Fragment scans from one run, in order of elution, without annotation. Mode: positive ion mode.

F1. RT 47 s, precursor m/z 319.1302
<peaks>
• 116.0703 [153]
• 166.0846 [138]
• 184.9272 [311]
• 201.1214 [119]
• 229.1191 [162]
• 242.0053 [138]
• 258.8861 [136]
• 293.0974 [85]
• 299.8819 [130]
• 304.1077 [213]
• 319.1307 [1000]
</peaks>

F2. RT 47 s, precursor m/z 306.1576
<peaks>
• 131.0806 [442]
• 147.0764 [357]
• 157.0559 [404]
• 173.1273 [485]
• 175.0712 [1000]
• 187.1142 [323]
• 191.0558 [362]
• 192.0856 [294]
• 201.1501 [289]
• 208.9348 [400]
• 211.0641 [268]
• 219.1312 [481]
• 258.1377 [438]
• 265.9059 [298]
• 286.1610 [770]
• 287.1727 [379]
• 288.1524 [306]
• 304.1811 [345]
</peaks>

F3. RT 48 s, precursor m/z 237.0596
<peaks>
• 115.0048 [90]
• 133.0841 [51]
• 167.0289 [52]
• 173.0497 [91]
• 189.0420 [52]
• 191.0603 [233]
• 191.1165 [37]
• 192.0641 [51]
• 209.0670 [339]
• 215.0357 [30]
• 215.9443 [46]
• 219.0539 [684]
• 219.1065 [44]
• 219.9305 [43]
• 220.0540 [31]
• 227.0795 [67]
• 228.9168 [49]
• 237.0630 [1000]
</peaks>

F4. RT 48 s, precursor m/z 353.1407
<peaks>
• 133.0133 [49]
• 161.1212 [48]
• 175.0261 [68]
• 189.0423 [65]
• 191.0567 [189]
• 193.0677 [43]
• 208.0561 [43]
• 209.0685 [180]
• 215.0185 [62]
• 219.0508 [578]
• 237.0632 [1000]
• 238.0639 [76]
• 267.0227 [46]
• 306.0912 [42]
• 307.1029 [217]
• 307.1416 [361]
• 308.1147 [55]
</peaks>

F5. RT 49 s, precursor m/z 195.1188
<peaks>
• 107.0556 [250]
• 117.0906 [239]
• 133.0837 [572]
• 135.0442 [394]
• 158.9757 [581]
• 171.9543 [220]
• 174.9818 [278]
• 175.9771 [231]
• 176.9811 [1000]
• 178.9732 [100]
• 195.1207 [673]
</peaks>

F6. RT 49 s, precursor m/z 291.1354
<peaks>
• 157.0826 [1000]
• 158.0855 [44]
</peaks>

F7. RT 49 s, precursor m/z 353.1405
<peaks>
• 173.0485 [119]
• 189.0423 [60]
• 191.0578 [146]
• 209.0699 [141]
• 219.0522 [666]
• 237.0631 [1000]
• 238.0672 [122]
• 256.0442 [43]
• 307.1085 [200]
• 307.1420 [304]
• 308.1468 [57]
</peaks>

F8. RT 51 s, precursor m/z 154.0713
<peaks>
• 87.0266 [57]
• 98.9992 [21]
• 105.0406 [133]
• 106.9913 [58]
• 114.0510 [57]
• 117.9308 [42]
• 125.9605 [43]
• 133.0162 [112]
• 136.1031 [91]
• 145.0249 [19]
• 151.0301 [31]
• 154.0736 [1000]
</peaks>

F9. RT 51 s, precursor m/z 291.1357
<peaks>
• 157.0818 [1000]
• 158.0842 [103]
</peaks>

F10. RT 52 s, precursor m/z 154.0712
<peaks>
• 85.1008 [28]
• 87.0408 [29]
• 96.0337 [42]
• 96.0704 [21]
• 105.0353 [54]
• 114.0426 [46]
• 118.0917 [19]
• 125.0505 [78]
• 130.9989 [38]
• 133.0157 [25]
• 134.0601 [104]
• 136.1027 [56]
• 137.1080 [14]
• 143.0098 [21]
• 149.0045 [24]
• 151.0226 [71]
• 154.0740 [1000]
</peaks>

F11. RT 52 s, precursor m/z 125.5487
<peaks>
• 99.0026 [183]
• 112.9848 [54]
• 114.0441 [1000]
</peaks>

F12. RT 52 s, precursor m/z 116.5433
<peaks>
• 105.0375 [1000]
• 114.0424 [897]
</peaks>

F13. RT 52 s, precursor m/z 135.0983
<peaks>
• 99.0783 [183]
• 117.0894 [1000]
• 130.9820 [173]
• 135.0989 [489]
</peaks>

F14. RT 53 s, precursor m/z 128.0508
<peaks>
• 99.0018 [566]
• 114.0445 [1000]
• 116.9819 [601]
• 117.0114 [434]
• 126.0513 [665]
</peaks>

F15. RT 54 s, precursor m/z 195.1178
<peaks>
• 133.0851 [803]
• 133.1496 [139]
• 176.9798 [1000]
• 179.0939 [135]
</peaks>

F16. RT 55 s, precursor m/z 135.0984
<peaks>
• 115.9655 [70]
• 117.0910 [1000]
• 118.1007 [152]
• 125.1334 [48]
</peaks>

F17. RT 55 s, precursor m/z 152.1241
<peaks>
• 117.0909 [445]
• 118.0923 [76]
• 132.0419 [67]
• 135.1013 [1000]
• 135.1359 [45]
• 152.1257 [98]
</peaks>

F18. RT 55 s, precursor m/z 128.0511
<peaks>
• 96.0334 [224]
• 105.0482 [249]
• 110.9625 [146]
• 114.0441 [1000]
</peaks>

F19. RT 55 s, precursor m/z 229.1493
<peaks>
• 86.0981 [432]
• 116.0742 [393]
• 130.9747 [548]
• 133.0368 [475]
• 143.1117 [354]
• 158.1167 [1000]
• 162.0722 [427]
• 183.1509 [748]
• 184.1163 [534]
• 189.0336 [262]
• 194.1437 [422]
• 207.0514 [325]
• 211.1494 [480]
• 211.9909 [631]
</peaks>

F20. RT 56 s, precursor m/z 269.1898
<peaks>
• 101.0582 [123]
• 117.0876 [657]
• 119.0133 [106]
• 135.0993 [1000]
• 141.0692 [130]
• 175.0930 [179]
• 209.0684 [105]
• 223.0467 [85]
• 249.0871 [146]
• 250.9363 [94]
• 252.9123 [141]
• 252.9586 [117]
• 253.2288 [202]
</peaks>

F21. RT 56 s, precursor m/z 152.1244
<peaks>
• 97.0089 [53]
• 115.0061 [81]
• 117.0928 [562]
• 132.0412 [104]
• 134.0158 [64]
• 135.1018 [1000]
• 136.1005 [41]
• 152.1245 [110]
</peaks>

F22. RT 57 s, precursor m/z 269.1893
<peaks>
• 107.0682 [151]
• 112.0729 [132]
• 117.0915 [578]
• 118.0952 [318]
• 120.9503 [103]
• 131.1099 [135]
• 133.0918 [136]
• 135.1007 [1000]
• 136.1070 [139]
• 145.0844 [150]
• 157.0960 [183]
• 176.9420 [106]
• 189.1099 [155]
• 195.1284 [158]
• 207.1177 [117]
• 216.9346 [100]
• 229.1586 [154]
• 249.0953 [110]
</peaks>

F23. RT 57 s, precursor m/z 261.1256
<peaks>
• 126.0894 [98]
• 129.0628 [82]
• 132.0616 [64]
• 191.0566 [54]
• 203.0757 [81]
• 209.0743 [99]
• 219.0509 [53]
• 225.0888 [53]
• 237.0603 [119]
• 239.0659 [58]
• 242.1545 [73]
• 243.1317 [40]
• 250.9700 [25]
• 259.1102 [51]
• 261.1295 [1000]
</peaks>

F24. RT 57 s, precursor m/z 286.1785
<peaks>
• 84.0526 [247]
• 112.9903 [136]
• 116.0669 [236]
• 129.0660 [221]
• 153.0684 [381]
• 157.0836 [287]
• 163.0934 [304]
• 169.1033 [151]
• 173.0903 [123]
• 182.0063 [155]
• 207.0495 [166]
• 223.1449 [158]
• 225.0002 [219]
• 227.1444 [125]
• 241.0411 [532]
• 259.0478 [131]
• 269.1554 [1000]
• 270.1631 [179]
</peaks>

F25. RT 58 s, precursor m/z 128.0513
<peaks>
• 96.0310 [558]
• 99.0044 [181]
• 105.0378 [1000]
• 110.9468 [44]
• 114.0419 [923]
• 115.0025 [365]
• 123.0477 [186]
</peaks>

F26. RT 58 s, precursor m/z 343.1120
<peaks>
• 101.0592 [255]
• 154.0654 [430]
• 173.0515 [275]
• 189.0439 [411]
• 191.0569 [261]
• 209.0725 [831]
• 227.0366 [891]
• 229.0333 [477]
• 237.0575 [275]
• 245.0455 [176]
• 265.2617 [288]
• 273.1632 [202]
• 298.9205 [50]
• 306.9164 [238]
• 307.1424 [1000]
• 327.1851 [199]
• 341.2791 [132]
</peaks>

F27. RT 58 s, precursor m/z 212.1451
<peaks>
• 89.0578 [111]
• 133.0850 [239]
• 146.0852 [116]
• 151.1006 [55]
• 173.9319 [131]
• 175.9338 [52]
• 195.0753 [96]
• 195.1219 [1000]
• 195.1483 [236]
• 195.9434 [80]
</peaks>

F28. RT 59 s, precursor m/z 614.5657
<peaks>
• 154.0733 [1000]
• 210.0821 [342]
• 215.0346 [206]
• 229.9877 [140]
• 234.9618 [261]
• 267.8339 [173]
• 307.1458 [423]
• 337.0657 [268]
• 362.1263 [206]
• 368.8607 [320]
• 444.9077 [243]
• 480.1153 [257]
• 488.9355 [188]
• 510.7897 [265]
• 516.1429 [169]
• 540.9589 [302]
• 548.0253 [279]
• 550.0999 [191]
</peaks>

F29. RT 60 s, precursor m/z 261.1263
<peaks>
• 86.0957 [96]
• 123.0833 [86]
• 154.0767 [65]
• 184.0938 [43]
• 196.9375 [37]
• 219.0558 [210]
• 219.1084 [79]
• 237.0659 [94]
• 242.0099 [25]
• 243.1355 [146]
• 244.9370 [92]
• 259.0990 [37]
• 261.1289 [1000]
</peaks>

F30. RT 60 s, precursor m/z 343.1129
<peaks>
• 157.0805 [173]
• 163.0748 [193]
• 170.1110 [193]
• 173.0471 [253]
• 189.0482 [236]
• 191.0589 [529]
• 191.1122 [188]
• 209.0719 [211]
• 211.0103 [193]
• 227.0344 [1000]
• 227.0798 [216]
• 229.0315 [459]
• 245.0495 [271]
• 248.9977 [180]
• 286.9702 [183]
• 305.0428 [208]
• 307.1407 [837]
• 325.1498 [193]
</peaks>

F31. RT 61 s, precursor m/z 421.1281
<peaks>
• 157.0802 [134]
• 173.0500 [83]
• 187.0008 [86]
• 191.0541 [88]
• 193.0536 [245]
• 205.0414 [87]
• 209.0677 [131]
• 211.0605 [295]
• 241.0362 [134]
• 242.0383 [82]
• 287.0397 [300]
• 289.0890 [94]
• 305.0525 [1000]
• 306.0482 [96]
• 307.1023 [90]
• 308.1593 [84]
• 339.9316 [118]
• 419.2913 [120]
</peaks>

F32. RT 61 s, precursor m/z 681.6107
<peaks>
• 154.0736 [1000]
• 174.0486 [211]
• 209.0587 [267]
• 307.1436 [281]
• 308.1281 [172]
• 308.1515 [172]
• 365.9124 [228]
• 383.0468 [192]
• 431.9507 [247]
• 438.9293 [183]
• 467.9005 [331]
• 479.8670 [322]
• 541.4401 [270]
• 547.5280 [600]
• 549.0212 [186]
• 549.5112 [272]
• 590.4212 [239]
• 677.9676 [206]
</peaks>

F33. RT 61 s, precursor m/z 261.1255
<peaks>
• 157.0797 [73]
• 158.0610 [66]
• 191.0536 [86]
• 203.0698 [25]
• 209.0672 [133]
• 219.0504 [113]
• 226.2463 [13]
• 226.8680 [11]
• 237.0637 [192]
• 242.0144 [49]
• 242.1567 [69]
• 257.0605 [75]
• 259.1655 [90]
• 261.1291 [1000]
</peaks>

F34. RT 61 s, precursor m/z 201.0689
<peaks>
• 120.9802 [834]
• 159.9867 [481]
• 184.9656 [1000]
</peaks>

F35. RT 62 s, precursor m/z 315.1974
<peaks>
• 139.0335 [168]
• 141.0632 [160]
• 149.0558 [368]
• 158.0835 [125]
• 158.1200 [204]
• 213.0568 [130]
• 235.1349 [121]
• 257.9955 [151]
• 269.9166 [119]
• 272.1999 [151]
• 281.1454 [387]
• 293.1195 [117]
• 294.1380 [272]
• 295.9073 [149]
• 297.1541 [104]
• 298.1730 [1000]
• 299.1814 [228]
• 302.1742 [51]
</peaks>

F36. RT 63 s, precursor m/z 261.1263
<peaks>
• 84.0448 [49]
• 149.0122 [36]
• 157.0831 [59]
• 209.0755 [46]
• 219.0523 [50]
• 219.9497 [59]
• 226.9869 [66]
• 237.0668 [110]
• 243.1304 [49]
• 252.0575 [44]
• 259.1815 [12]
• 261.1269 [1000]
</peaks>

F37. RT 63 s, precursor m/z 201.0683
<peaks>
• 86.0870 [29]
• 138.0751 [125]
• 179.0196 [30]
• 184.9691 [291]
• 194.9905 [111]
• 201.0713 [1000]
</peaks>

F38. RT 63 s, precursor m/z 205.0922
<peaks>
• 146.0597 [159]
• 188.0687 [1000]
• 189.0706 [103]
</peaks>

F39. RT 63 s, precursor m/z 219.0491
<peaks>
• 112.9885 [73]
• 115.0058 [144]
• 131.0030 [170]
• 151.0249 [216]
• 154.0545 [160]
• 154.0729 [622]
• 169.0355 [67]
• 179.0213 [113]
• 184.9720 [107]
• 189.0428 [89]
• 191.0564 [490]
• 207.0602 [135]
• 209.0690 [1000]
• 210.0686 [141]
• 210.0988 [98]
• 210.2173 [56]
• 211.0748 [101]
• 219.0477 [496]
</peaks>

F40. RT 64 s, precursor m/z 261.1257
<peaks>
• 97.0283 [67]
• 173.0475 [134]
• 184.1048 [69]
• 189.0383 [49]
• 195.1445 [64]
• 201.9859 [97]
• 209.0694 [146]
• 222.0561 [23]
• 237.0671 [239]
• 246.9391 [53]
• 261.1283 [1000]
</peaks>

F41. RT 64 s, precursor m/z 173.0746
<peaks>
• 95.0791 [405]
• 105.0381 [394]
• 115.9632 [50]
• 142.9828 [374]
• 146.0729 [239]
• 154.0628 [1000]
• 156.9707 [371]
</peaks>

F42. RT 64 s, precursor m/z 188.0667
<peaks>
• 97.0628 [58]
• 114.0579 [36]
• 117.0647 [114]
• 146.0618 [247]
• 147.0580 [69]
• 162.0081 [65]
• 168.0522 [90]
• 169.0567 [109]
• 180.0745 [106]
• 183.1712 [87]
• 185.8302 [11]
• 188.0696 [1000]
</peaks>

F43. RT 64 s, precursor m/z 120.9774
<peaks>
• 84.9608 [818]
• 91.0224 [182]
• 102.9712 [1000]
• 120.9799 [742]
</peaks>

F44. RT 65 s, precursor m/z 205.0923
<peaks>
• 146.0607 [96]
• 188.0692 [1000]
• 189.0728 [111]
</peaks>

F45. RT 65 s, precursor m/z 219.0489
<peaks>
• 112.9881 [171]
• 115.0025 [96]
• 133.0177 [302]
• 154.0753 [284]
• 163.0676 [127]
• 164.9293 [75]
• 169.0428 [72]
• 189.0432 [252]
• 191.0576 [101]
• 203.0159 [95]
• 206.9774 [46]
• 207.0495 [81]
• 207.8331 [56]
• 209.0673 [1000]
• 219.0524 [486]
</peaks>

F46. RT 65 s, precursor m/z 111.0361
<peaks>
• 79.0159 [736]
• 92.9469 [892]
• 97.0286 [729]
• 100.0313 [1000]
• 102.9024 [124]
</peaks>

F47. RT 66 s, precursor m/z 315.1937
<peaks>
• 149.0570 [365]
• 157.0816 [388]
• 232.0874 [282]
• 241.1519 [184]
• 264.1000 [231]
• 269.1573 [345]
• 282.1581 [302]
• 295.9283 [251]
• 298.1702 [1000]
• 298.2107 [239]
• 298.9169 [373]
• 299.1794 [624]
• 301.0583 [173]
• 313.1361 [443]
</peaks>

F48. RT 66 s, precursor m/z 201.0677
<peaks>
• 158.9651 [118]
• 167.1087 [127]
• 176.9730 [104]
• 181.9826 [110]
• 182.9749 [88]
• 183.1150 [108]
• 184.9661 [412]
• 186.1173 [115]
• 201.0702 [1000]
</peaks>

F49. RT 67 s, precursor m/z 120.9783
<peaks>
• 84.9600 [513]
• 102.9692 [1000]
</peaks>

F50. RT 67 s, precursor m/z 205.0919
<peaks>
• 146.0598 [100]
• 188.0691 [1000]
• 189.0730 [95]
</peaks>

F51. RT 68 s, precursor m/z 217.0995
<peaks>
• 133.0120 [31]
• 140.9610 [30]
• 151.0258 [48]
• 157.0825 [143]
• 158.0865 [64]
• 183.0982 [21]
• 190.0344 [41]
• 191.0562 [40]
• 193.9800 [31]
• 194.9441 [28]
• 199.0479 [39]
• 199.9415 [28]
• 200.0511 [8]
• 209.0678 [32]
• 217.1028 [1000]
</peaks>

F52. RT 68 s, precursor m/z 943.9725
<peaks>
• 157.0908 [1000]
• 576.8794 [321]
• 590.8490 [343]
• 601.8140 [701]
• 698.9417 [372]
• 733.8577 [88]
• 734.6050 [219]
• 835.3096 [525]
</peaks>

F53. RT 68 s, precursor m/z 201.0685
<peaks>
• 110.0700 [83]
• 126.0915 [136]
• 154.1250 [78]
• 156.9802 [92]
• 159.9723 [73]
• 176.9684 [65]
• 183.9773 [138]
• 184.9697 [315]
• 189.0764 [114]
• 201.0720 [1000]
</peaks>

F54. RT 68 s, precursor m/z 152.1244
<peaks>
• 117.0901 [979]
• 124.9970 [185]
• 134.9862 [127]
• 135.0993 [1000]
</peaks>

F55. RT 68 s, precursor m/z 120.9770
<peaks>
• 84.9570 [496]
• 97.0070 [215]
• 100.0326 [323]
• 102.9682 [799]
• 102.9805 [507]
• 120.9805 [1000]
</peaks>

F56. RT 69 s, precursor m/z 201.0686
<peaks>
• 85.8720 [26]
• 164.9668 [103]
• 166.9507 [115]
• 173.0230 [92]
• 183.9856 [275]
• 184.9708 [209]
• 191.0336 [120]
• 194.9929 [79]
• 199.1420 [86]
• 201.0701 [1000]
</peaks>

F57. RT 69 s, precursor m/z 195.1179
<peaks>
• 89.0616 [530]
• 121.0649 [332]
• 133.0830 [328]
• 135.0452 [241]
• 151.0970 [276]
• 152.9460 [341]
• 158.9671 [112]
• 161.0773 [284]
• 170.9777 [116]
• 176.9804 [1000]
• 177.0124 [151]
• 177.0356 [138]
• 177.1110 [272]
• 177.9967 [466]
• 179.0754 [323]
• 179.1061 [284]
• 192.0484 [341]
</peaks>

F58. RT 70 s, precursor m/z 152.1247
<peaks>
• 106.9947 [152]
• 107.0220 [188]
• 117.0921 [700]
• 125.0634 [98]
• 132.9954 [172]
• 135.1033 [1000]
</peaks>

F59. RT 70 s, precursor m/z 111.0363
<peaks>
• 99.0082 [1000]
• 100.0835 [202]
</peaks>

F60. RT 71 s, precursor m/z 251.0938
<peaks>
• 120.0802 [90]
• 168.0476 [100]
• 174.0443 [50]
• 195.9006 [51]
• 200.0392 [61]
• 200.0817 [69]
• 216.9600 [129]
• 223.0793 [78]
• 234.9501 [1000]
• 234.9996 [100]
</peaks>

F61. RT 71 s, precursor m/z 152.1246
<peaks>
• 107.0874 [217]
• 115.0046 [156]
• 117.0912 [1000]
• 132.9967 [197]
• 135.1016 [495]
• 136.1101 [41]
• 136.1360 [61]
• 152.1253 [172]
</peaks>

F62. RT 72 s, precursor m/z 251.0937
<peaks>
• 101.0562 [274]
• 117.0973 [70]
• 170.9245 [238]
• 195.9077 [209]
• 196.9007 [165]
• 198.9159 [371]
• 205.0096 [136]
• 216.9379 [240]
• 224.0748 [121]
• 234.9505 [1000]
• 234.9835 [175]
</peaks>

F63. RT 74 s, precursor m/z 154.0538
<peaks>
• 106.9869 [358]
• 110.0355 [1000]
• 113.9659 [234]
• 114.0431 [188]
• 125.0007 [757]
• 134.9853 [358]
• 137.1519 [564]
• 142.9822 [372]
• 143.0712 [472]
</peaks>

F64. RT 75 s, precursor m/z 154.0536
<peaks>
• 91.0542 [899]
• 105.0379 [574]
• 119.0355 [1000]
• 130.0657 [667]
• 132.0397 [325]
• 135.9477 [271]
• 136.0750 [690]
</peaks>

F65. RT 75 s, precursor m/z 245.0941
<peaks>
• 158.9858 [743]
• 219.9682 [476]
• 227.9419 [448]
• 228.9940 [695]
• 229.1290 [314]
• 230.1260 [1000]
• 243.0575 [791]
</peaks>

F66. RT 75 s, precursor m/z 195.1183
<peaks>
• 107.0681 [183]
• 133.0883 [123]
• 151.0959 [225]
• 160.1900 [69]
• 166.9874 [133]
• 170.9760 [42]
• 172.9936 [346]
• 175.9500 [244]
• 176.9779 [1000]
• 177.1139 [183]
</peaks>

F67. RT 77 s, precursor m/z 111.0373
<peaks>
• 79.0178 [1000]
• 88.0205 [445]
• 94.1292 [401]
• 97.0298 [474]
• 99.0109 [401]
• 99.8624 [61]
• 109.0409 [546]
</peaks>

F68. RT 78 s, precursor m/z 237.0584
<peaks>
• 115.0071 [452]
• 133.0144 [203]
• 133.0887 [85]
• 171.0599 [80]
• 173.0487 [168]
• 191.0518 [156]
• 209.0697 [492]
• 217.9373 [251]
• 218.9055 [137]
• 219.0499 [1000]
• 219.1348 [222]
</peaks>

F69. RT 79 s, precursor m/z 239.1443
<peaks>
• 89.0603 [290]
• 170.9599 [213]
• 191.9419 [232]
• 196.1342 [342]
• 201.0484 [213]
• 217.0358 [239]
• 220.0462 [310]
• 220.1208 [223]
• 220.9347 [323]
• 223.1156 [342]
• 237.1179 [223]
• 239.1459 [1000]
</peaks>

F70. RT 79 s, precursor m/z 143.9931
<peaks>
• 84.9598 [1000]
• 89.9522 [257]
• 102.9673 [252]
• 111.0310 [212]
• 124.9729 [180]
• 126.9980 [97]
• 132.0321 [232]
• 133.9774 [713]
• 143.9968 [417]
</peaks>

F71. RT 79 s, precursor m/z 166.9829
<peaks>
• 84.9782 [123]
• 88.9497 [98]
• 102.9686 [110]
• 130.9695 [153]
• 132.0018 [123]
• 138.9882 [220]
• 147.0475 [117]
• 148.9741 [101]
• 149.0829 [110]
• 166.9850 [1000]
</peaks>

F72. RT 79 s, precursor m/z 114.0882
<peaks>
• 113.0226 [130]
• 114.0527 [87]
• 114.0899 [1000]
</peaks>

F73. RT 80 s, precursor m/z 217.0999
<peaks>
• 84.9581 [52]
• 156.9529 [83]
• 157.0781 [62]
• 189.0436 [97]
• 194.9842 [78]
• 206.9847 [69]
• 207.0505 [58]
• 209.0682 [84]
• 217.1030 [1000]
</peaks>

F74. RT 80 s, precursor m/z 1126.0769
<peaks>
• 188.0684 [475]
• 189.0733 [62]
• 205.0966 [1000]
• 205.1398 [61]
• 206.0935 [181]
• 453.9404 [53]
• 548.3042 [69]
• 790.0060 [57]
• 864.9172 [64]
• 922.0103 [327]
• 922.9946 [82]
• 940.4339 [43]
</peaks>

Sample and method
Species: Homo sapiens
Acquired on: maXis
Study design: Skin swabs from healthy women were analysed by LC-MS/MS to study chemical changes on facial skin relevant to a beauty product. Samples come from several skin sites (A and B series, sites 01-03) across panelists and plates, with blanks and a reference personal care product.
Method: C18 reverse phase, ESI positive, maXis
Clinical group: healthy
Material: facial skin swab
Extract: ethanol-water 1:1
Study: Shiseido skin samples
Keywords: skin, beauty products
Accession: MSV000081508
